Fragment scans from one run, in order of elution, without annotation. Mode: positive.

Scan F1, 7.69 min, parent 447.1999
267.1381:3 281.1527:4 295.1341:3 309.1499:5 323.1290:3 327.1612:6 337.1453:5 341.1391:4 341.1772:5 351.1608:4 355.1560:5 369.1722:8 373.1669:5 383.1908:3 387.1401:4 387.1803:6 397.1599:4 403.2161:4 415.1736:8 429.1858:6 429.2397:3 447.2056:100

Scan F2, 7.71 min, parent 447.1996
295.1331:4 299.1286:4 309.1490:5 313.1436:4 323.1656:4 327.1600:5 337.1439:5 341.1382:4 341.1754:4 351.1595:4 355.1463:4 355.1856:4 369.1704:6 369.2067:4 373.1658:5 387.1427:4 387.1815:8 397.1617:4 401.1947:4 415.1761:8 429.1845:7 447.2050:100

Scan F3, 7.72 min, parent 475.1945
309.1469:2 323.1633:3 337.1419:2 337.1797:3 341.1364:2 351.1935:2 355.1500:3 355.1908:2 369.1682:2 383.1438:3 383.1834:2 383.2224:2 397.1618:2 397.2008:4 415.1728:4 415.2138:3 425.1947:2 429.2271:2 431.2029:3 443.1633:4 457.2237:3 475.1904:100

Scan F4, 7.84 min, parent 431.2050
293.1531:37 297.1475:52 311.1271:66 311.1633:58 321.1475:38 325.1430:53 325.1794:68 335.1634:47 339.1222:44 339.1584:63 353.1374:48 353.1747:100 357.1701:43 367.1904:40 371.1479:63 371.1854:98 381.1649:49 385.2001:60 387.1721:48 399.1386:58 399.1804:75 413.1932:72

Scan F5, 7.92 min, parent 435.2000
269.1173:42 281.1547:41 283.1322:50 287.1279:47 297.1119:55 297.1486:75 301.1438:42 311.1263:53 311.1616:58 315.1236:48 315.1594:73 325.1443:87 329.1392:54 339.1603:56 343.1540:78 357.1705:100 357.2057:41 371.1865:48 375.1365:56 375.1832:75 385.1632:49 403.1753:79

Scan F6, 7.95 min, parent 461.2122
279.1374:4 281.1152:5 281.1519:5 309.1476:4 323.1266:5 323.1631:6 337.1417:5 341.1366:5 341.1713:6 351.1587:6 355.1543:5 365.1760:6 369.1720:7 373.1633:6 383.1831:8 401.1541:7 401.1987:7 417.1879:5 429.1516:5 429.1943:8 443.2031:8 461.2167:100

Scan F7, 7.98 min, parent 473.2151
297.1480:48 307.1681:69 321.1485:48 335.1591:81 339.1224:54 349.1799:55 353.1388:69 353.1751:82 363.1591:57 367.1544:58 367.1898:58 377.1741:48 381.1329:64 381.1703:67 395.1833:78 413.1592:59 413.1964:60 429.1798:73 429.2278:69 441.1901:83 455.1989:100 455.2462:68

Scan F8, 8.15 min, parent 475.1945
215.1055:3 283.1312:3 295.1312:2 309.1465:3 327.1570:3 337.1424:2 337.1786:2 341.1736:2 351.1584:3 351.1942:2 355.1537:4 365.1728:3 369.2061:2 383.1843:2 397.2012:3 401.1956:3 415.1723:3 431.1995:3 443.1626:5 443.2088:2 457.2213:3 475.1874:100

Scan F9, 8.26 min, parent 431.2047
293.1536:5 297.1478:4 311.1295:5 311.1647:4 325.1427:4 325.1802:5 335.1657:5 339.1227:4 339.1602:8 339.1957:4 343.1898:4 353.1749:7 357.1702:5 371.1492:4 371.1866:11 385.2012:5 387.1734:4 399.1430:4 399.1807:8 413.1879:5 413.2409:4 431.2095:100

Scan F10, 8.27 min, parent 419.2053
267.1373:7 271.1308:7 281.1533:7 285.1471:6 295.1680:7 299.1271:6 299.1624:11 309.1467:8 313.1449:8 313.1755:8 323.1629:10 327.1214:6 327.1575:12 341.1738:18 345.1685:9 359.1481:9 359.1838:14 369.1678:8 387.1404:7 387.1791:14 401.1930:7 419.2111:100

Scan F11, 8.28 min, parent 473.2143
121.1002:3 135.0794:3 215.1051:3 229.1201:3 311.1627:3 335.1625:3 337.1786:3 349.1793:3 353.1732:4 363.1556:3 367.1895:3 381.1663:4 395.1803:4 409.1987:3 413.1566:3 413.1994:4 427.2089:3 429.1850:3 429.2267:3 441.1897:7 455.1989:4 473.2203:100

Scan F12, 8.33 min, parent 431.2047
293.1539:4 297.1508:5 311.1295:4 311.1649:6 321.1487:3 325.1450:4 325.1811:4 335.1646:4 339.1604:7 343.1548:5 343.1927:3 353.1762:8 371.1494:5 371.1876:9 371.2231:3 381.1691:3 385.1977:4 387.2161:3 399.1833:7 413.1916:5 413.2398:4 431.2085:100

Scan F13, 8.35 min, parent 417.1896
279.1366:4 285.1477:6 297.1489:4 311.1642:3 325.1446:6 325.1807:4 331.1525:6 339.1596:5 339.1970:4 343.1548:3 353.1755:5 357.1344:3 357.1705:6 357.2067:4 371.1868:5 373.1986:4 381.1705:4 385.1618:5 385.2025:3 399.1756:5 399.2157:4 417.1880:100

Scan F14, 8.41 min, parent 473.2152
187.1110:3 289.1047:3 297.1502:4 325.1806:3 335.1653:3 339.1598:4 353.1750:4 363.1579:3 367.1901:4 371.1491:3 381.1709:4 381.2065:3 395.1860:3 395.2260:5 399.1800:3 413.1960:5 427.2499:3 429.2272:5 441.1893:6 455.2058:3 455.2491:3 473.2201:100

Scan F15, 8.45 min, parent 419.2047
267.1384:3 281.1544:3 285.1475:3 299.1270:3 299.1640:4 309.1473:3 313.1422:3 313.1797:4 327.1226:3 327.1586:5 341.1371:3 341.1744:7 345.1702:4 355.1531:3 359.1472:3 359.1894:5 369.1689:4 383.1459:3 387.1798:6 401.1962:4 408.0026:3 419.2078:100

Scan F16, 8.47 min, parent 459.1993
51.0220:6 133.1012:3 321.1485:2 325.1449:3 339.1604:3 339.1974:3 349.1811:2 353.1759:3 353.2133:3 357.1718:2 367.1551:5 367.1924:4 381.1682:4 381.2088:3 399.1755:4 399.2233:3 413.2313:3 415.2089:4 427.1679:4 427.2191:4 441.2250:3 459.1954:100

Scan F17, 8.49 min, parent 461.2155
285.1481:3 295.1342:3 309.1479:3 309.1866:3 327.1599:3 337.1446:3 341.1367:3 341.1748:4 351.1586:4 351.1951:3 355.1922:4 365.1756:3 369.1722:5 383.1835:4 383.2219:3 401.1613:3 401.1974:3 411.2187:3 415.2151:3 425.1959:5 429.1888:7 461.2216:100

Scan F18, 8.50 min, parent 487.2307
119.0851:54 149.0962:72 161.0967:58 177.0914:57 187.1119:61 215.1072:63 217.1232:55 241.1227:63 349.1448:66 349.1812:63 363.1987:55 367.1550:75 367.1923:84 377.1788:58 395.1860:78 409.2029:62 413.1939:63 427.2131:54 443.2063:79 443.2474:56 455.1723:81 469.2126:100

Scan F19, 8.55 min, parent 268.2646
211.2049:1 268.2626:100

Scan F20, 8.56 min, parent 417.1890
255.1375:3 269.1527:3 297.1483:7 311.1635:5 321.1859:3 325.1425:5 325.1797:5 339.1590:6 339.1950:6 343.1538:4 343.1907:3 357.1701:8 357.2067:5 367.1531:3 367.1905:4 371.2236:3 373.2000:3 385.1646:7 385.2014:3 399.1765:4 399.2164:5 417.1868:100

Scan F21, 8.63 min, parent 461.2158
121.1014:3 149.0961:3 215.1076:3 241.1226:3 309.1503:3 313.1456:3 323.1656:6 327.1610:3 337.1454:3 337.1826:3 341.1774:4 351.1615:5 369.1714:4 369.2080:3 383.1846:5 383.2242:3 401.1975:4 417.2289:3 425.1986:3 429.1912:7 443.2109:4 461.2213:100

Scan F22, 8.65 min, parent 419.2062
213.1259:5 267.1393:6 285.1475:6 295.1671:5 299.1262:5 299.1629:7 309.1456:5 327.1572:10 341.1727:8 345.1693:6 355.1574:5 359.1474:6 359.1844:12 369.1673:7 373.2008:5 383.1450:5 383.1820:7 387.1423:6 387.1768:9 401.1925:5 407.9972:8 419.2091:100

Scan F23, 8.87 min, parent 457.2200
173.1313:3 191.1061:3 283.1324:3 309.1486:3 319.1688:3 323.1647:3 337.1429:3 351.1583:3 351.1953:4 365.1758:6 379.1909:5 379.2282:3 383.1844:3 397.1998:6 398.3277:3 407.1859:3 411.2553:3 413.2314:4 419.1680:3 425.1957:6 439.2511:4 457.2243:100

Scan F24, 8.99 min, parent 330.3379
242.1268:1 256.1046:1 256.1399:1 270.1193:1 270.1571:1 298.1506:1 302.1851:1 312.1665:1 312.3264:1 330.3358:100

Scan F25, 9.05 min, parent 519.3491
483.1989:1 519.3480:100

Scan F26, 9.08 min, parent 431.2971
229.1229:1 269.1177:1 269.1530:1 283.1332:1 293.1553:2 307.1697:1 311.1656:2 321.1506:1 325.1813:2 339.1601:1 339.1975:2 353.1753:2 353.2129:2 357.1734:1 371.1848:3 371.2235:2 381.2081:1 395.1841:1 399.1778:2 399.2216:2 413.2336:2 431.2955:100

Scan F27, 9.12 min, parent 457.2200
123.0798:3 133.1001:3 159.1155:3 187.1104:3 281.1543:3 309.1842:3 333.1834:3 337.1790:4 337.2151:3 351.1959:4 355.1887:3 365.1747:4 379.1891:3 379.2270:3 383.1848:3 397.1962:6 397.2378:3 413.2317:4 425.1928:5 425.2336:3 439.2469:4 457.2201:100

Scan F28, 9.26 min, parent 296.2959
219.7660:1 236.1509:1 254.1236:1 279.2336:1 281.1334:1 296.2939:100

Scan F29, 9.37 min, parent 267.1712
98.9836:47 155.0465:8 197.1322:6 207.1014:16 207.1154:18 209.1325:5 211.1112:7 211.1487:5 221.1325:10 225.0910:5 225.1266:14 225.1642:5 233.0383:8 235.0934:12 235.1118:5 239.1075:10 239.1426:16 243.0223:5 249.1285:13 249.1645:6 261.0341:6 267.1734:100

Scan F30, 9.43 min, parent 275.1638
173.0959:4 173.1315:3 175.1107:3 187.1109:5 197.0946:3 201.0895:3 201.1270:4 215.1059:7 215.1416:8 229.1583:3 233.1318:3 233.1537:3 239.1423:3 243.1020:3 243.1370:5 247.1118:3 247.1484:4 251.0846:3 257.1526:7 257.1895:3 260.1184:5 275.1600:100

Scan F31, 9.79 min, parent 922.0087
52.0023:2 66.0493:2 160.8006:2 171.9305:3 188.0460:3 189.1538:2 234.9391:2 292.2261:3 298.6767:2 315.2366:2 453.9529:4 475.5029:2 505.9907:3 565.9598:12 677.9828:8 777.5870:2 789.9890:15 922.0085:100

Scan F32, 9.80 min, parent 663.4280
73.9519:2 83.9782:2 87.0431:2 112.8639:2 115.8488:2 135.1691:2 144.9609:2 193.9342:2 212.7820:2 213.1398:2 222.1758:2 231.8181:2 278.1735:5 388.0344:2 437.2888:2 548.0452:2 572.6595:2 610.1036:2 627.3167:3 631.3157:2 633.6006:3 663.4262:100

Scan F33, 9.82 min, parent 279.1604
149.0229:100 222.1033:8 251.1425:34

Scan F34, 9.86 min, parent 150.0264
122.0312:3 140.0572:1 150.0267:100

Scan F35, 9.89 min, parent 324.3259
323.9998:2 324.0919:22 324.1501:2 324.2025:1 324.2768:4 324.2943:2 324.3252:100

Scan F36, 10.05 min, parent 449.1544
383.0957:14 403.1219:27 421.1326:100 426.1379:31 444.1480:27

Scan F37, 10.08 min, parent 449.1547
133.0643:100 383.0964:15 403.1218:30 408.1263:5 421.1330:99 426.1384:29 444.1489:23

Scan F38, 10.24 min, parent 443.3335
442.1756:1 442.2078:1 442.2295:1 442.2842:51 443.2162:1 443.2435:2 443.2866:13 443.3329:100

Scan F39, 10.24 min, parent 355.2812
354.3147:1 354.3719:1 355.0564:1 355.1593:1 355.1817:1 355.1954:1 355.2159:1 355.2458:29 355.2832:100

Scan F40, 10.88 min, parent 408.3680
87.0440:14 89.0595:5 158.0402:5 174.1043:14 184.2392:5 194.8133:6 242.9220:6 269.7614:8 292.8176:5 326.8006:6 351.9860:6 408.3624:100

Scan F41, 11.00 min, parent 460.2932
55.0248:18 97.0384:23 99.9491:21 138.1495:24 183.9479:25 373.1053:24 389.1077:24 455.9964:41 460.3000:100

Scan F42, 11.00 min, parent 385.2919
383.9980:4 384.0891:1 385.0021:4 385.1030:13 385.1508:6 385.2189:3 385.2539:7 385.2914:100

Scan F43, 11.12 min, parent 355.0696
73.0464:7 91.0569:100 114.0729:39 268.9776:35 285.0089:73 286.9883:27 303.0194:51 304.9978:5 355.0665:74

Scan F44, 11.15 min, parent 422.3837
87.0436:15 105.8482:5 111.9993:6 150.8795:5 178.9980:6 208.9977:5 256.0875:6 267.8083:6 277.7063:5 332.2933:10 380.1801:5 393.1038:6 397.1147:20 404.3084:6 408.0022:14 417.1411:19 420.1309:11 422.3784:100

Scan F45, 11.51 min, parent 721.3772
371.1617:43 372.1649:36 373.1600:14 374.1612:2 601.4240:2 721.3754:100

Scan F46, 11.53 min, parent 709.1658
78.9065:1 126.9866:1 164.8927:1 454.1002:1 547.5604:1 709.1656:100

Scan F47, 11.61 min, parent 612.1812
91.0569:41 114.0728:12 167.0549:27 221.0834:9 239.0943:51 240.0953:15 241.0912:24 285.0085:20 286.0082:9 287.0093:14 299.0608:37 300.0615:16 301.0586:31 303.0191:12 305.0183:9 355.0689:57 356.0695:35 357.0670:100 373.0786:9 375.0772:17 417.0336:9 420.9922:19

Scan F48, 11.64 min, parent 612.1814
91.0568:43 114.0729:13 149.0443:10 167.0549:30 221.0833:10 239.0942:58 240.0949:18 241.0911:23 268.9774:9 285.0083:21 287.0091:15 299.0607:40 300.0614:19 301.0582:33 303.0191:13 305.0183:10 355.0687:62 356.0693:41 357.0666:100 373.0783:10 375.0772:20 420.9919:19

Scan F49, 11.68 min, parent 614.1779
91.0568:39 114.0724:13 167.0544:25 169.0508:14 239.0936:34 240.0945:21 241.0913:46 287.0063:21 299.0611:16 300.0614:15 301.0582:40 302.0587:13 305.0163:13 355.0669:21 356.0692:26 357.0667:100 358.0672:44 359.0645:53 375.0772:16 377.0747:15 420.9912:12 422.9904:12

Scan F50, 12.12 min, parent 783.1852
72.0863:1 87.0194:4 87.9331:1 91.8822:2 240.2347:2 287.0053:2 401.2764:2 401.3307:2 424.9409:2 441.2258:2 485.9138:2 714.2075:2 728.2446:2 767.3314:2 783.1833:100

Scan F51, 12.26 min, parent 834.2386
91.0569:30 149.0446:19 167.0549:67 221.0831:15 225.0422:29 239.0941:93 240.0952:27 241.0908:26 285.0088:23 299.0608:100 300.0610:38 301.0580:45 303.0187:18 344.9734:14 355.0689:74 356.0699:42 357.0665:63 359.0266:47 360.0271:22 361.0253:27 373.0790:18 415.0338:13

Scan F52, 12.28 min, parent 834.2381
91.0568:24 149.0446:17 167.0549:61 221.0834:17 225.0425:34 239.0944:87 240.0960:24 241.0918:22 285.0087:22 299.0610:100 300.0614:38 301.0590:43 303.0190:15 344.9724:12 355.0687:84 356.0693:44 357.0668:61 359.0273:43 360.0277:23 361.0257:28 373.0799:17 415.0359:12

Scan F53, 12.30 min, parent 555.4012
68.9814:1 138.0240:1 171.0054:3 179.8008:1 183.1126:1 189.0157:2 213.1571:1 271.8347:1 326.1564:1 357.0724:1 357.2032:18 371.2181:19 373.2003:2 385.1814:2 387.2158:1 555.4002:100

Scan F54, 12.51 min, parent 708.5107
55.0295:5 227.2000:8 439.2015:7 495.2645:100 551.3268:100 607.3890:36 663.4506:5

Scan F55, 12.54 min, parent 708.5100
55.0295:5 439.2019:11 495.2640:100 551.3262:71 607.3881:22

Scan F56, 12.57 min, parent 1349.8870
685.4336:48 686.4365:100 687.4387:58

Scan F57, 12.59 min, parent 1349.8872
685.4331:47 686.4359:100 687.4395:54

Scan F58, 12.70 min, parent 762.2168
91.0569:38 149.0445:15 167.0546:66 168.0543:16 169.0513:25 225.0420:23 227.0378:13 239.0941:38 240.0944:16 241.0918:26 299.0610:64 300.0610:49 301.0581:100 302.0591:23 303.0557:15 357.0677:20 359.0278:25 360.0260:27 361.0251:68 362.0242:25 363.0222:21 417.0314:17

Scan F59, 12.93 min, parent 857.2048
76.0541:1 88.1245:1 95.1323:4 119.8845:1 133.8409:1 176.1058:1 252.8739:1 317.2121:1 317.3508:1 476.8865:1 708.5129:1 741.4807:1 857.2038:100

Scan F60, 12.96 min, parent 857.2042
52.9120:1 95.1328:4 105.9980:1 160.1796:1 390.7422:1 680.6042:1 791.2283:2 857.2028:100

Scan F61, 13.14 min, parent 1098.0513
83.1123:6 90.9322:6 559.5157:55 560.5181:100 561.5220:54 634.7753:7 898.8832:7 965.6628:7 1071.6714:9

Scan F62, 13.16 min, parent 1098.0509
57.9839:6 79.9452:5 110.9985:5 127.1244:6 136.8912:5 167.0638:6 185.0224:5 259.7709:5 296.7825:6 318.7137:6 342.1623:6 358.1448:6 398.4020:6 441.2498:6 559.5167:39 560.5182:100 561.5182:40 565.1566:6 874.9626:6 923.3474:7 969.7291:6 1037.8109:9

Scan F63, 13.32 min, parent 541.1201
59.0561:2 61.9701:2 91.0480:2 92.0091:3 130.8731:2 156.0342:3 212.9243:3 228.2046:3 256.2630:6 261.8869:3 311.2943:6 337.1407:4 520.2584:3 541.1198:100

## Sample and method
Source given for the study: environmental samples
Instrument: Q Exactive
Setting: California Current Ecosystem, deep water (>500 m)
Material: deep seawater dissolved organic matter
Dataset: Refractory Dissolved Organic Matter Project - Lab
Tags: dissolved organic matter
